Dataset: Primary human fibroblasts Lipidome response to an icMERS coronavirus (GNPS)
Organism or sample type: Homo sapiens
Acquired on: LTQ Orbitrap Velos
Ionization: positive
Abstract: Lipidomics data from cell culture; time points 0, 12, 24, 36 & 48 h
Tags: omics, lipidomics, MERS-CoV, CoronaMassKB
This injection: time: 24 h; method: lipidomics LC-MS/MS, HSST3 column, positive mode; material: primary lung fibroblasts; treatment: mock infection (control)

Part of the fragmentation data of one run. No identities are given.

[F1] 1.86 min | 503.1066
116.867 21
173.108 21
196.133 19
221.274 111
244.148 24
281.101 999
281.905 39
283.204 41
285.312 39
313.098 39
329.231 37
341.142 124
349.055 20
355.287 31
371.211 27
373.309 36
387.370 22
399.186 24
411.402 29
415.022 395
425.273 20
428.765 20
441.313 46
444.898 43
445.679 20
449.360 39
455.741 21
456.992 21
458.365 90
459.105 29
461.747 47
468.329 90
479.687 39
485.163 399
486.319 22
494.253 55

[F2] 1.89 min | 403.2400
114.071 86
199.157 60
211.121 82
217.005 58
221.263 100
235.286 193
243.964 69
258.121 82
269.061 73
271.119 198
281.222 114
281.851 59
283.105 122
299.006 58
301.136 110
311.193 62
315.176 237
317.286 63
326.043 126
329.203 440
331.050 59
339.161 88
341.179 61
343.127 102
345.244 112
346.132 107
349.072 108
352.968 87
357.137 106
359.021 153
367.395 430
373.426 62
375.212 197
385.224 932
386.118 999
387.036 128

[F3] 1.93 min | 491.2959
114.093 45
191.145 68
255.195 180
265.186 97
301.295 33
301.943 73
318.338 57
319.277 84
325.356 39
341.117 53
348.083 37
351.288 125
353.426 69
365.325 55
373.062 148
374.327 59
377.277 54
383.129 39
389.216 41
391.266 37
403.293 173
410.286 48
414.341 95
431.865 103
445.414 32
447.044 31
449.894 125
450.806 482
455.124 149
456.132 164
457.199 79
463.139 34
473.068 999
474.117 699
475.272 32
488.666 46

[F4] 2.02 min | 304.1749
65.919 24
113.152 48
137.068 48
139.139 31
141.089 55
158.988 46
159.859 34
172.084 21
183.194 77
190.145 29
216.776 30
219.147 28
222.195 28
226.152 42
232.150 33
234.283 26
260.038 26
262.092 69
268.983 64
277.006 16
287.075 999

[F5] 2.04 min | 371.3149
94.980 14
96.988 12
111.128 13
129.088 157
147.074 289
175.127 18
177.225 28
199.160 15
209.242 13
213.040 19
223.131 24
227.269 52
229.289 21
241.164 248
251.183 17
255.308 22
257.244 58
259.179 999
283.205 25
287.021 26
297.261 31
301.359 14
307.293 14
311.221 40
325.317 27
327.258 16
329.679 45
330.882 54
333.272 18
335.368 19
342.367 16
353.285 208
354.024 45
355.170 579
363.276 26
369.713 17

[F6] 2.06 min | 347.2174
113.066 34
123.104 44
163.026 30
169.046 109
185.013 75
186.996 37
191.184 49
193.213 23
197.120 37
205.031 24
207.075 26
209.156 26
233.155 26
236.127 38
246.149 28
254.211 23
259.193 46
271.093 99
272.024 37
276.123 47
285.260 88
287.109 44
288.157 36
290.009 122
291.065 101
294.191 48
303.190 296
304.329 52
306.960 96
307.990 46
313.240 266
320.364 28
330.358 312
331.227 999
332.195 29
340.107 126

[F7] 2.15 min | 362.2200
99.029 43
115.133 72
145.176 18
155.164 33
157.031 77
157.985 18
174.226 31
187.199 30
192.211 69
199.231 26
206.185 20
208.219 18
226.244 28
231.245 43
239.828 28
270.189 19
271.275 19
281.241 70
281.943 36
285.216 100
291.030 28
292.710 18
299.114 155
302.228 133
302.970 65
304.185 21
311.034 19
317.230 262
318.233 75
321.069 121
326.345 57
327.312 312
333.016 23
334.210 28
344.207 356
345.264 999

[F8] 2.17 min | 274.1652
195.932 19
210.117 10
229.218 12
231.178 10
233.035 45
233.868 12
239.163 317
251.848 12
257.155 999
258.002 48

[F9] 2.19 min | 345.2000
88.029 37
113.085 85
117.005 52
121.153 50
137.027 97
143.112 72
175.090 46
187.005 78
193.064 67
197.158 45
201.086 92
211.138 66
213.054 59
232.913 172
237.251 93
254.271 68
255.175 144
267.943 65
271.210 469
284.751 197
286.961 167
288.084 130
289.254 46
301.001 107
301.991 112
303.165 69
304.068 59
310.314 58
317.387 195
327.339 999
328.304 701

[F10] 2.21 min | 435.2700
123.063 24
151.040 24
195.124 24
203.060 22
208.937 42
210.989 72
212.877 20
249.155 29
265.123 22
283.305 20
293.235 24
307.010 23
309.258 25
319.214 28
320.954 341
322.939 999
324.203 53
324.920 267
331.321 25
335.254 44
347.242 40
360.902 31
362.831 43
373.971 46
375.285 139
376.065 21
377.349 26
390.146 22
391.027 36
392.092 29
394.805 67
399.270 60
400.251 88
415.970 23
417.216 414
418.244 180

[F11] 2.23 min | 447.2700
99.048 29
141.044 95
149.054 35
167.077 22
289.288 96
298.374 14
307.348 64
312.290 15
341.108 12
342.024 14
343.075 26
347.376 14
369.180 11
370.984 18
387.276 19
402.367 23
403.328 35
405.457 15
411.201 12
417.365 14
429.200 125
430.318 201
431.179 999
432.446 18

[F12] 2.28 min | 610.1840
149.045 160
167.055 49
221.084 244
225.042 23
239.094 171
266.998 30
281.051 115
285.009 279
299.061 215
326.965 10
344.976 48
355.069 999
359.028 12
373.081 20
400.984 105
415.036 102
418.995 80
489.055 26

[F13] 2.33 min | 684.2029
138.931 11
147.064 14
149.045 299
167.055 83
207.033 17
221.084 341
223.063 51
225.043 279
227.023 20
239.094 198
266.997 15
281.051 110
285.009 190
295.102 23
299.061 161
341.017 455
344.977 13
355.069 593
359.028 999
360.876 11
400.984 111
415.033 26
418.995 62
429.088 358
475.002 55
489.055 29
671.275 11

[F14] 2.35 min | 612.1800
91.057 57
149.045 611
150.043 71
151.041 136
167.055 208
221.084 598
222.085 132
223.080 192
225.041 88
227.039 42
239.094 379
240.096 99
241.091 153
266.998 78
268.996 53
281.050 249
282.053 79
283.048 200
285.009 775
286.010 325
287.006 665
299.061 401
300.062 169
301.058 348
344.975 99
346.972 140
355.069 629
356.069 367
357.067 999
400.980 88
401.985 104
402.981 346
417.035 94
418.996 66
419.994 50
420.992 223

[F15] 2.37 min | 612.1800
221.142 44
222.134 19
223.106 26
267.054 17
268.130 13
269.094 11
281.168 35
282.081 14
283.111 36
355.086 617
356.095 382
357.061 999
357.848 32
371.213 37
372.065 15
373.132 70
417.122 15
505.236 11
577.471 11
579.123 118
594.599 36
595.369 59

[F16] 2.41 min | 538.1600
147.065 38
149.045 785
150.043 103
151.041 209
167.055 248
168.054 44
169.051 54
221.084 115
222.086 24
223.064 108
224.065 29
225.056 55
227.040 25
239.094 75
240.093 31
241.091 52
281.051 520
282.051 248
283.048 527
299.061 872
300.062 395
301.059 999
328.963 56
341.022 42
343.016 116
344.976 93
345.976 81
346.974 304
357.068 23
359.029 81
360.028 60
361.026 227
415.035 118
416.036 133
417.034 806
505.106 70

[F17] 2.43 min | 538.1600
281.036 80
282.043 35
283.022 113
505.132 375
521.125 999

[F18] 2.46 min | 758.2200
93.873 14
117.094 16
147.067 18
149.045 408
163.908 18
167.055 151
192.126 15
221.084 372
223.066 40
225.042 237
239.095 205
272.916 16
281.051 585
285.010 86
288.947 16
295.102 57
299.061 999
312.071 15
337.748 20
341.017 287
344.977 80
355.069 476
359.028 642
400.986 27
415.036 597
419.091 17
429.088 307
474.997 52
495.860 15
503.106 131
540.506 15
597.672 15
671.265 15
698.212 14
722.073 19
728.316 16

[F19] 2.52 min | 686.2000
149.045 483
151.041 74
167.055 167
221.084 443
222.086 126
223.081 125
225.043 431
226.042 97
227.038 177
239.095 327
240.096 97
241.091 96
281.051 168
283.049 75
285.009 210
287.007 131
299.062 246
300.063 65
301.060 151
341.017 472
342.017 205
343.016 390
355.070 589
356.069 323
357.067 590
359.028 919
360.028 607
361.026 999
400.984 70
402.982 125
418.990 55
420.996 73
429.089 245
430.089 189
431.086 481
476.998 147

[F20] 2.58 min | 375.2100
194.189 76
201.153 54
213.199 106
221.092 92
225.177 51
227.084 86
233.245 49
255.275 82
259.136 44
261.109 39
263.051 227
265.164 131
267.264 37
268.280 112
271.090 61
272.318 37
280.271 72
291.262 79
294.936 104
299.990 113
303.185 142
312.285 188
313.039 150
315.217 183
317.045 102
318.160 43
329.248 128
331.190 880
332.355 85
333.961 135
340.202 233
342.008 38
343.278 132
347.040 140
357.223 999
358.213 943

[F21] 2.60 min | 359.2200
121.086 30
159.048 39
171.111 42
185.147 58
188.161 45
191.156 55
197.140 134
202.191 60
213.127 61
231.180 55
239.096 39
243.131 65
246.106 35
247.203 51
251.207 40
261.174 93
270.166 32
271.285 56
279.035 85
295.257 81
296.241 117
297.087 71
299.120 74
301.193 75
313.294 78
314.332 121
315.134 110
315.913 60
317.022 76
323.250 69
324.323 30
327.213 197
331.244 98
339.132 35
341.195 999
342.217 905

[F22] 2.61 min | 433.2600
98.984 999
126.098 11
132.935 10
133.086 19
167.042 12
191.021 12
208.953 203
210.950 274
212.948 38
228.190 12
283.998 16
320.918 42
322.915 41
328.731 10
344.010 14

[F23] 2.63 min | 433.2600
209.006 80
210.930 103
260.871 22
271.154 34
275.283 32
282.939 24
287.200 39
289.113 26
304.122 38
313.228 22
314.944 46
317.051 26
318.996 145
320.895 999
321.892 45
322.970 565
333.141 31
335.136 38
343.181 37
344.115 25
345.094 43
351.212 30
352.988 23
370.864 46
371.863 30
375.319 30
387.111 36
388.365 58
389.243 55
397.199 79
401.225 359
402.112 46
415.270 483
416.329 248
424.250 109
425.049 104

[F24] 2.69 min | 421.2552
221.136 28
235.201 27
251.196 33
275.245 30
290.204 25
293.277 39
303.214 32
307.274 27
317.335 26
319.320 62
320.242 38
332.271 26
337.278 28
341.287 29
342.013 26
343.247 41
347.253 53
357.155 76
358.222 25
359.259 43
360.247 36
361.211 66
362.164 31
363.228 57
365.289 39
375.399 41
376.303 46
377.294 121
385.226 119
386.277 46
389.218 367
393.268 52
403.290 999
404.174 371
405.162 31
413.445 114

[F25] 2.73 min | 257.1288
109.132 14
117.085 12
127.071 23
130.094 17
149.013 73
150.890 13
155.035 30
157.156 19
158.086 44
159.201 13
167.168 39
169.194 12
174.167 999
175.200 291
181.104 32
183.145 16
185.074 178
188.157 15
193.131 718
195.229 51
196.127 72
197.191 99
199.182 28
211.131 321
213.161 39
215.175 12
220.119 23
221.134 135
223.099 12
224.139 14
225.174 98
227.251 14
229.185 43
238.145 133
239.104 689
240.084 111

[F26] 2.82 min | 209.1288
109.136 100
110.061 10
111.153 17
113.030 34
123.081 61
125.069 24
132.106 13
135.055 46
137.077 21
139.098 55
149.081 117
151.147 84
153.022 118
163.072 306
163.895 12
165.110 258
167.115 121
173.126 55
177.167 11
181.114 195
191.100 999
192.100 12

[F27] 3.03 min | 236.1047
96.081 14
97.089 426
110.000 21
114.091 20
150.031 58
177.055 47
178.063 999
190.063 30
194.057 11
218.094 12
219.102 425
236.104 910

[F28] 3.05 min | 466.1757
95.050 76
97.065 147
99.044 312
106.893 64
111.044 235
112.075 86
113.059 96
114.054 78
115.075 117
118.086 108
122.065 165
123.081 215
125.059 85
128.052 67
129.054 95
131.070 194
133.086 999
134.090 104
137.098 58
155.070 141
156.074 79
173.077 58
177.112 196
179.047 169
199.095 71
203.081 62
219.122 64
231.088 53
277.833 53
287.123 424
393.085 75
410.121 225
446.441 61

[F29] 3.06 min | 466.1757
123.048 14
287.172 23
304.246 14
335.363 10
392.384 11
405.308 11
409.218 41
410.272 18
415.357 17
421.374 14
430.350 19
431.276 29
434.292 19
447.364 35
448.392 264
449.248 440
457.197 999
457.890 350

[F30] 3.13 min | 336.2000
97.088 66
101.088 124
109.098 57
111.109 37
113.074 66
115.084 127
123.089 170
131.069 64
139.101 40
155.164 40
169.129 430
173.181 35
189.133 55
201.153 158
204.237 51
206.206 49
216.148 36
222.228 83
243.211 56
251.165 281
261.271 46
262.289 43
269.321 48
274.229 39
276.184 77
277.171 35
278.219 100
285.253 36
291.258 47
292.232 41
301.208 305
304.245 73
318.205 999
319.179 737
327.192 48
327.793 94

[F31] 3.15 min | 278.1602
106.890 112
156.102 146
164.108 186
174.148 999
195.995 328
196.034 151
204.087 137
208.901 95
214.140 158
236.068 259
260.162 142

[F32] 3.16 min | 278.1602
101.132 45
105.009 36
118.069 33
122.136 63
124.071 36
149.855 36
164.189 158
165.145 106
169.211 60
172.130 35
174.162 91
190.166 41
191.195 80
196.211 151
204.257 76
214.219 107
215.145 112
216.150 56
219.199 149
220.237 148
221.131 53
231.213 37
232.218 56
233.247 61
234.164 174
235.282 67
236.289 87
242.239 158
243.265 157
244.005 62
246.102 318
249.189 73
250.155 63
251.287 42
260.319 999
261.265 243

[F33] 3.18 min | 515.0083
104.992 360
186.995 999
268.998 552

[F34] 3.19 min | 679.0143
104.992 109
186.995 438
268.998 999
351.001 16

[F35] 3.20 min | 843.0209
433.097 15
515.050 223
597.093 59
677.578 14
679.082 999
680.052 15
760.210 32
761.068 360

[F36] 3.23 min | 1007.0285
515.066 23
678.150 11
679.072 106
761.178 53
841.616 40
842.495 111
843.116 999
844.188 11
925.054 242

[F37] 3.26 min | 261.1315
96.033 27
97.051 30
98.107 44
118.938 37
137.158 33
139.075 93
140.129 45
142.072 58
147.031 151
151.075 49
159.168 64
169.024 147
170.172 111
179.127 518
184.207 109
191.230 134
192.233 26
201.176 60
203.130 204
204.040 53
205.206 158
213.171 182
216.191 53
217.160 266
225.157 58
226.263 96
227.247 31
227.934 62
229.219 155
231.000 61
232.135 76
232.924 58
243.219 999
244.199 514

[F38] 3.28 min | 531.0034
104.992 128
120.966 20
123.042 33
128.953 64
137.057 20
139.073 18
144.985 194
181.084 37
186.995 244
193.083 18
195.099 42
197.077 22
202.969 45
203.065 65
209.079 29
211.093 19
217.081 16
226.987 999
251.126 24
253.141 34
255.120 44
265.140 16
267.120 48
268.998 238
284.972 18
285.069 16
308.989 25
311.183 22
313.161 24
325.162 84
339.178 44
371.204 14
383.202 32
399.200 48
457.241 20
499.253 15

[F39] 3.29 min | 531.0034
209.107 13
211.163 14
239.122 12
251.187 20
253.209 24
255.162 19
267.151 27
309.339 17
311.315 18
313.285 12
323.249 15
325.302 61
327.325 18
339.244 49
341.269 17
343.258 12
367.220 51
371.336 15
383.245 25
399.265 57
401.366 21
439.420 18
443.409 33
449.103 122
457.394 57
470.418 17
471.306 30
472.234 17
473.101 348
485.694 25
487.061 999
487.869 22
497.446 15
499.398 14
513.398 49
522.974 55

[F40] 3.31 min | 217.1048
63.011 72
83.114 199
95.107 105
96.076 145
98.070 999
104.984 40
111.101 93
113.147 518
123.087 112
125.145 26
135.099 76
138.129 488
143.113 58
153.130 102
155.172 360
156.066 505
158.096 79
172.124 313
173.170 155
175.031 131
182.079 57
183.090 98
185.154 43
187.172 532
187.983 52
189.227 91
190.136 14
198.143 67
199.154 696
200.114 504
